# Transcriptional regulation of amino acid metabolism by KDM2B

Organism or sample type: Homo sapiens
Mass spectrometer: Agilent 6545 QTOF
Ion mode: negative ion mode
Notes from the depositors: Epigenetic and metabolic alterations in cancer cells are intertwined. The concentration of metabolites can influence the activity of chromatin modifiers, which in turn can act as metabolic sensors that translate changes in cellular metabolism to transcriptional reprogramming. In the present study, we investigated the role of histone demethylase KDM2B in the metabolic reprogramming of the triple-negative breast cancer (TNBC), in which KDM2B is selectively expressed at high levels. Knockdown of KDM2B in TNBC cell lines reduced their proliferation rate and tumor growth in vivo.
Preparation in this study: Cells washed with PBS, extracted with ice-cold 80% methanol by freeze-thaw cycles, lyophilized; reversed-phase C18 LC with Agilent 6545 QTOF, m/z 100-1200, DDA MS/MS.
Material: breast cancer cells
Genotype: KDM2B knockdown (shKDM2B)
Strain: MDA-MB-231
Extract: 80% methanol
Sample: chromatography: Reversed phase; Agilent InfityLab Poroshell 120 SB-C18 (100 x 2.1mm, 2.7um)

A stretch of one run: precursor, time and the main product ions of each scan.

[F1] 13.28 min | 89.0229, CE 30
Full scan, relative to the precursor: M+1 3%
89.023 999
77.365 46
70.304 242

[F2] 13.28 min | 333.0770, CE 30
333.077 241
315.026 111
314.032 99
312.989 39
292.984 41
290.090 127
289.089 999
288.032 51
272.996 42
248.996 36
213.055 30

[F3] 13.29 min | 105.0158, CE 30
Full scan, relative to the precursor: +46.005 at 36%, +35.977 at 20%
97.715 596
81.559 445
73.323 520
70.635 999

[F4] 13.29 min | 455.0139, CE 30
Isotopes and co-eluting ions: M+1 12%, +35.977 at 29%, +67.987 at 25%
394.992 83
374.989 117
359.081 65
354.979 128
351.004 70
334.977 115
331.000 587
328.987 111
326.987 134
310.993 919
304.984 70
290.986 999
262.991 71
229.135 62
212.993 62
211.264 61
112.984 81
93.045 62

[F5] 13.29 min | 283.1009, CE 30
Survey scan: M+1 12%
283.100 999
265.181 16
262.995 47
254.986 15
243.006 35
225.151 17
223.000 39
219.138 23
216.991 70
214.991 22
213.149 26
194.986 18
83.049 12
78.082 11

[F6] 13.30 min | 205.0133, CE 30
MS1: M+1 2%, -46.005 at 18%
159.008 999
158.011 370
131.012 260
130.015 107

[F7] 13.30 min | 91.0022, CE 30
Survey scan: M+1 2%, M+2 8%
70.995 999
56.085 607
54.749 636

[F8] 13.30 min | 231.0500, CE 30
231.051 999
214.035 19
213.138 54
212.138 488
211.133 20
210.982 86
190.992 65
168.146 124
167.143 26
144.923 22
131.012 20
116.995 26
101.021 31
100.025 46
87.005 52
86.009 77
71.994 18
68.994 18

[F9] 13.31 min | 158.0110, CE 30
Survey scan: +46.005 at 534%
158.011 233
131.012 959
130.017 999
129.019 116
114.987 135
113.060 30
102.987 47
92.995 54

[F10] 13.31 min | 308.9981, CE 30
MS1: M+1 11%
308.994 276
291.029 104
288.991 283
268.985 244
267.992 103
265.164 104
248.977 231
242.988 230
240.988 138
228.990 144
224.995 392
219.027 159
204.988 999
182.986 75
175.019 83
173.003 81
131.012 119
70.984 190

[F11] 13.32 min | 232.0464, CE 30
232.047 999
215.033 14
213.138 23
213.014 15
210.982 13
193.008 9
190.992 14
187.871 10
187.043 10
166.992 11
131.012 12
115.919 15
103.000 16
102.004 61
101.021 33
100.024 17
87.005 75
86.008 31

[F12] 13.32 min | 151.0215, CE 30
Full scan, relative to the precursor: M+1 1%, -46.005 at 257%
131.012 653
130.017 274
113.007 66
105.016 999
104.020 196
57.947 58

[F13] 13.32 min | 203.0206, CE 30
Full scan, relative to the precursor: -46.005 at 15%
158.011 999
157.015 341
130.017 200
129.020 80

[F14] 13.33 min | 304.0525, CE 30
287.040 647
286.041 500
284.998 191
282.982 162
264.986 320
261.044 171
254.986 92
244.982 256
243.031 105
219.005 72
216.990 153
175.019 178
174.022 999
173.027 868
172.030 164
154.992 76
130.017 192
129.020 88

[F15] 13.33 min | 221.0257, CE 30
203.015 38
200.997 69
192.990 37
191.014 100
185.874 39
180.990 30
176.018 138
175.019 999
174.024 342
157.008 58
154.992 134
145.028 67
131.012 231
130.017 98
128.143 31
113.001 36
89.004 291
58.993 30

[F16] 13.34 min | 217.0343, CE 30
217.033 999
200.020 40
199.023 28
172.027 58
171.030 14
144.031 20
131.012 8
130.017 12
87.005 67
86.008 76

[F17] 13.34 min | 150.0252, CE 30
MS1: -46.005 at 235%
150.023 124
131.012 631
130.016 449
105.016 999
104.019 663

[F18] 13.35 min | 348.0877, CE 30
348.090 999
328.982 879
326.987 257
313.037 334
308.994 341
306.980 318
305.081 310
304.097 415
288.989 716
268.985 383
264.992 176
261.092 318
244.983 228
240.992 208
219.027 177
218.031 779
217.033 734
181.008 244

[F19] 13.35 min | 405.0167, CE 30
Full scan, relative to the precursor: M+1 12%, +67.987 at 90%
405.015 195
384.993 145
364.987 387
344.982 296
324.994 273
320.980 189
308.059 91
304.984 217
301.008 119
284.975 120
281.002 999
278.984 206
276.988 92
266.988 121
260.996 820
254.986 466
240.988 231
228.990 107

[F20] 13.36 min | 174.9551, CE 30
174.955 142
160.976 70
154.992 63
146.961 999
118.965 114

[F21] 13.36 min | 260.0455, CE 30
260.047 67
243.031 135
242.035 74
218.031 106
217.033 278
216.038 118
131.012 285
130.017 999
129.020 587
128.023 50

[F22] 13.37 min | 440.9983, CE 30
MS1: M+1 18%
421.006 79
380.977 123
352.983 64
340.987 170
336.992 245
316.981 999
294.982 94
266.984 127
253.009 94
133.174 54
117.941 54

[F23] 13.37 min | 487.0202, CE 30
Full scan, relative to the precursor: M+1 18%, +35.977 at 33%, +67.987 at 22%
427.009 85
366.986 151
363.004 236
342.998 469
340.987 71
322.991 999
316.982 143
303.987 63
302.990 329
300.993 66
290.987 79
272.996 88
181.008 63
158.811 60
158.182 60

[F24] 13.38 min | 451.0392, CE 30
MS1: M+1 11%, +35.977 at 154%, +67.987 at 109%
431.004 190
410.987 351
390.988 385
350.985 244
346.996 327
338.836 167
331.011 174
326.987 673
310.993 245
306.980 983
298.992 154
294.982 159
287.012 999
283.303 156
267.005 531
260.996 165
246.999 231
228.990 143

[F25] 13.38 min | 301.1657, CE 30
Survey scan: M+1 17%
301.166 554
283.154 133
281.010 360
261.000 408
252.990 79
240.988 310
236.993 126
232.982 206
221.002 119
216.990 131
214.994 88
197.153 150
197.003 126
187.133 772
137.179 82
131.034 256
113.023 999
69.033 534

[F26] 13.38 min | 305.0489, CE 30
288.034 442
287.040 512
286.041 107
285.000 129
264.987 253
262.038 150
261.043 114
244.982 189
244.029 103
243.031 123
216.990 95
175.019 475
174.024 999
173.027 409
154.992 61
131.012 143
130.017 146
70.062 96

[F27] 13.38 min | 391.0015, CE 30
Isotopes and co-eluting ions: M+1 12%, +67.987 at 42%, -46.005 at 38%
370.992 126
364.056 65
350.985 286
330.983 205
310.993 86
307.000 107
305.987 71
304.990 60
302.984 137
290.987 160
286.992 524
284.993 76
267.988 83
266.988 999
264.992 93
244.983 81
216.990 75
72.960 57

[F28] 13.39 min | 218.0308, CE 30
218.031 999
201.016 17
200.019 26
198.998 8
173.025 45
172.027 40
171.030 5
145.028 16
144.031 17
131.012 7
87.005 70
86.009 24

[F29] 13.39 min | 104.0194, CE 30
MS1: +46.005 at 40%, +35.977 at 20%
100.689 412
77.550 355
72.992 486
70.699 999
63.794 477
63.411 366
58.036 398
50.053 374

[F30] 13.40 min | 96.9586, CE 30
96.958 999
79.956 43
78.957 746

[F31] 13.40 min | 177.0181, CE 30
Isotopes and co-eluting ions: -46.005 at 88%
177.017 581
132.012 976
131.014 465
130.017 195
115.019 169
113.001 999
107.111 112
92.994 966

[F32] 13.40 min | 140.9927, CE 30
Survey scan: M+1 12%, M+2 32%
133.182 239
89.017 227
78.626 226
70.368 999
66.782 251
56.244 247

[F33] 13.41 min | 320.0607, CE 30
303.049 336
302.050 894
300.993 420
288.034 332
281.006 396
278.984 549
276.055 293
260.996 549
254.986 542
232.986 426
214.994 294
204.988 310
189.036 567
188.039 566
175.019 986
174.024 999
131.012 475
130.017 346

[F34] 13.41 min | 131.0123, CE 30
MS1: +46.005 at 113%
79.759 217
70.333 195
70.132 999
58.822 206
56.170 190
52.342 190
52.124 183

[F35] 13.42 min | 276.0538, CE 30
276.055 84
259.039 35
258.041 88
244.026 46
236.997 30
233.043 172
232.048 241
231.051 50
192.988 69
145.028 478
144.031 361
131.012 999
130.015 689
129.020 70

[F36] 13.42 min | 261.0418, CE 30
261.043 91
244.029 87
243.031 91
219.027 33
218.031 257
217.036 158
131.012 661
130.017 999
129.020 268

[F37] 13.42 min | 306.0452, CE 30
289.033 215
288.033 630
287.039 214
284.998 50
266.986 196
264.988 55
263.035 106
262.038 169
261.044 52
246.999 66
245.023 59
244.028 127
218.031 56
175.019 999
174.024 881
173.027 133
131.012 187
130.017 146

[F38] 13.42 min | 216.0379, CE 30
216.039 999
199.024 68
197.003 29
194.986 19
176.995 17
171.031 62
152.996 20
145.028 14
143.035 15
87.005 43
86.008 124
85.013 30
70.883 33

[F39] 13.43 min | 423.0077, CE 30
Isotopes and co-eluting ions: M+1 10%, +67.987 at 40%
402.990 99
382.988 97
363.004 97
342.985 198
322.981 110
318.999 296
316.982 99
298.991 999
278.988 899
276.988 159
266.988 119
207.149 89

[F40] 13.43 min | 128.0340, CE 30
128.034 999
123.173 438
80.271 470
71.594 502

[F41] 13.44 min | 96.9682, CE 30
79.956 62
78.957 999

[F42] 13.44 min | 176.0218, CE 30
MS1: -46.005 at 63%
176.023 53
160.976 87
147.963 45
146.961 999
131.014 67
130.015 54
118.965 149
113.000 193
92.995 130
78.958 31

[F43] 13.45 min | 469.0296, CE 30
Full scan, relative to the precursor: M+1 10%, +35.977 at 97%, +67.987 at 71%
448.989 83
428.991 81
408.987 104
379.388 78
368.994 162
364.987 135
348.991 112
344.982 216
328.987 89
325.007 496
320.997 76
316.982 128
305.005 999
294.982 111
284.998 435
278.984 210
264.988 147
69.917 246

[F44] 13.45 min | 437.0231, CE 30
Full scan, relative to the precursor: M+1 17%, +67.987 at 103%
416.987 161
396.988 188
376.988 336
356.979 247
336.992 150
332.979 162
316.982 160
313.010 375
310.084 121
293.002 857
290.987 215
272.996 999
266.988 437
192.990 210

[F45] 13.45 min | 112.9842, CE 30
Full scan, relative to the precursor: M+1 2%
112.984 42
72.612 34
68.994 999

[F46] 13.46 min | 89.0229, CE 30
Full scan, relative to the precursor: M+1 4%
89.023 999
71.173 51
63.467 66
59.203 57
57.585 51
52.890 58

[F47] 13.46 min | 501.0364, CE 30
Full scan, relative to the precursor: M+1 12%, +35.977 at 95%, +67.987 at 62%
440.986 137
380.991 193
376.981 166
356.975 629
337.009 734
328.981 281
326.987 128
317.002 999
310.993 183
310.146 127
296.996 490
290.987 383
260.996 173
221.745 117
205.122 120
96.958 262
72.089 154
62.904 120

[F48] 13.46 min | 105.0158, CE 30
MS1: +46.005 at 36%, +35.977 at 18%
100.095 999
78.515 938
75.730 953
69.889 960
62.726 838

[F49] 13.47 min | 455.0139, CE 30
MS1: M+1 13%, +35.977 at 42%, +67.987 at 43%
395.000 168
374.982 103
354.985 140
351.010 117
334.977 116
331.001 620
310.992 999
304.984 179
290.986 875
261.000 106
198.128 93
123.903 90
64.943 92

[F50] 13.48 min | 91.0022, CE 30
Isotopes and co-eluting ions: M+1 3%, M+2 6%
80.322 493
78.450 554
70.948 999
70.760 585
66.212 481

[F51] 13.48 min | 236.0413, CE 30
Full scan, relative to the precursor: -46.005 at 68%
219.027 725
218.031 999
216.988 566
214.994 219
197.003 96
194.989 87
189.036 250
175.019 165
174.022 170
173.003 76
159.007 164
152.996 175
131.012 83
116.038 64
105.016 174
104.020 115
103.000 482
70.994 122

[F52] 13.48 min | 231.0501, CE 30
231.052 999
210.999 65
200.019 23
197.132 15
190.992 68
187.871 15
182.988 24
123.004 14
116.995 20
115.919 27
111.086 14
102.004 22
101.021 26
100.025 49
87.005 54
86.008 52
71.995 31

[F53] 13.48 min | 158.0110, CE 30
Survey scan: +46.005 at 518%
158.011 203
131.012 863
130.017 999
129.020 101
114.987 54
102.988 83
86.992 37

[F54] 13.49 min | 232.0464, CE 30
232.047 999
214.035 9
210.999 18
204.988 9
192.990 10
187.043 13
166.992 9
144.923 14
143.951 10
130.017 8
115.919 19
103.000 16
102.004 44
101.021 39
87.005 67
86.008 25
71.914 8
71.025 8

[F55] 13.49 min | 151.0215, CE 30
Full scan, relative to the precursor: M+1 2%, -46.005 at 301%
131.012 456
130.017 158
122.950 63
105.016 999
104.020 199
82.104 61
51.966 53

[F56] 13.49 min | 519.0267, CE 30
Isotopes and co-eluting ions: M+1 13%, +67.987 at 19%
398.991 141
375.003 550
354.999 941
334.994 999
328.987 247
314.984 427
218.754 115
182.099 120
134.088 106
116.044 116
70.918 238

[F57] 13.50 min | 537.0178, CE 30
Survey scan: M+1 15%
392.997 428
372.986 674
352.983 999
224.997 121

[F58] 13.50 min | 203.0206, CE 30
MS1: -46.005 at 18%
182.986 32
174.024 31
158.011 999
157.015 349
130.015 178
129.020 70

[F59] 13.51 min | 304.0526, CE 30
287.040 739
286.041 507
284.998 123
282.982 139
264.991 352
261.043 213
260.042 87
244.982 316
243.031 121
216.991 210
175.019 188
174.024 999
173.027 926
172.030 110
154.992 86
131.012 85
130.015 174
70.956 116

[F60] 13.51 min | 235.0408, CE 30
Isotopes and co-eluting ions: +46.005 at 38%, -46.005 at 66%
218.031 589
217.033 327
214.994 415
194.986 118
189.036 325
188.039 99
175.019 80
174.024 122
159.008 187
158.011 55
151.000 79
145.028 53
131.012 107
105.016 109
104.020 65
103.000 999
102.004 174
89.004 101

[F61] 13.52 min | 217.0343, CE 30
217.033 999
200.019 40
199.022 20
197.003 11
176.997 6
172.028 69
171.030 19
153.158 5
144.033 11
131.012 10
130.015 7
87.005 71
86.009 70
71.092 15

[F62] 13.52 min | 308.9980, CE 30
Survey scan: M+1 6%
309.000 196
290.038 63
288.990 278
268.985 193
249.000 100
242.988 183
240.988 72
228.990 68
224.994 256
219.027 124
218.031 63
204.988 999
192.990 96
139.926 57
131.012 143
61.070 55

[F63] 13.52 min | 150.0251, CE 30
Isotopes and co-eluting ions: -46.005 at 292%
136.046 76
131.012 800
130.016 493
122.951 95
105.016 999
104.019 556
78.999 88

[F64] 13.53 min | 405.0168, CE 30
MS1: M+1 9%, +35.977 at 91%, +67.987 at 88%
384.993 203
364.987 374
344.982 185
324.988 244
317.121 198
316.987 180
308.845 125
304.984 306
281.002 999
278.984 235
260.996 798
254.986 184
240.988 337
222.065 104
216.987 131
212.100 123
166.973 105
67.039 103

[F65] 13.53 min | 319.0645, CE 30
302.050 283
301.054 402
298.992 721
290.987 178
288.034 221
287.040 191
278.982 999
270.980 164
259.000 327
238.992 260
232.986 314
214.994 202
188.039 312
182.988 187
175.019 234
174.022 663
173.027 175
131.012 199

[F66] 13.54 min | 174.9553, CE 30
174.956 128
160.975 75
154.991 58
146.959 999
118.965 98

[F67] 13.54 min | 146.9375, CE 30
110.693 177
72.415 142
69.819 999
60.570 138

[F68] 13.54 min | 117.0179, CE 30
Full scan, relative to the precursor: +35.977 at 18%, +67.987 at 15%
73.028 999

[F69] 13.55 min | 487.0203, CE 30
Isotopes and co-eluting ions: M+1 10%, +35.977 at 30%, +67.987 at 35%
436.332 70
426.984 79
386.986 101
382.973 78
363.004 156
342.998 592
322.990 999
316.982 87
302.988 391
198.064 69
153.192 60
105.059 69
70.895 134

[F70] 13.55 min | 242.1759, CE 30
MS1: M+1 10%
242.178 999
226.154 42
225.151 414
224.164 46
223.000 47
202.993 26
193.165 16
181.159 134
174.956 49
146.959 48
128.996 22
92.995 18

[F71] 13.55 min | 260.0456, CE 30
260.046 73
243.031 128
242.035 81
218.031 101
217.033 286
216.038 114
131.012 275
130.017 999
129.020 587
128.024 47

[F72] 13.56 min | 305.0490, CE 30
288.033 438
287.039 477
286.041 97
284.997 94
264.991 184
262.037 154
261.044 109
244.982 158
244.029 94
243.031 76
220.983 46
216.990 60
175.019 491
174.024 999
173.027 342
131.012 148
130.016 164
129.020 37

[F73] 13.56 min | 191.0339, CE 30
174.024 35
170.985 114
146.937 330
145.010 39
142.993 49
133.012 38
131.012 51
130.016 129
129.020 46
111.007 61
105.016 70
103.919 46
102.947 999
87.924 80
69.901 50
58.993 221

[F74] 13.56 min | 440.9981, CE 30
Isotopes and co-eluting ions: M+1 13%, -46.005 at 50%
420.998 89
400.987 124
380.977 86
360.992 135
352.983 71
340.987 120
336.992 259
333.002 66
316.981 999
277.010 68
266.988 89
167.197 54
72.960 47
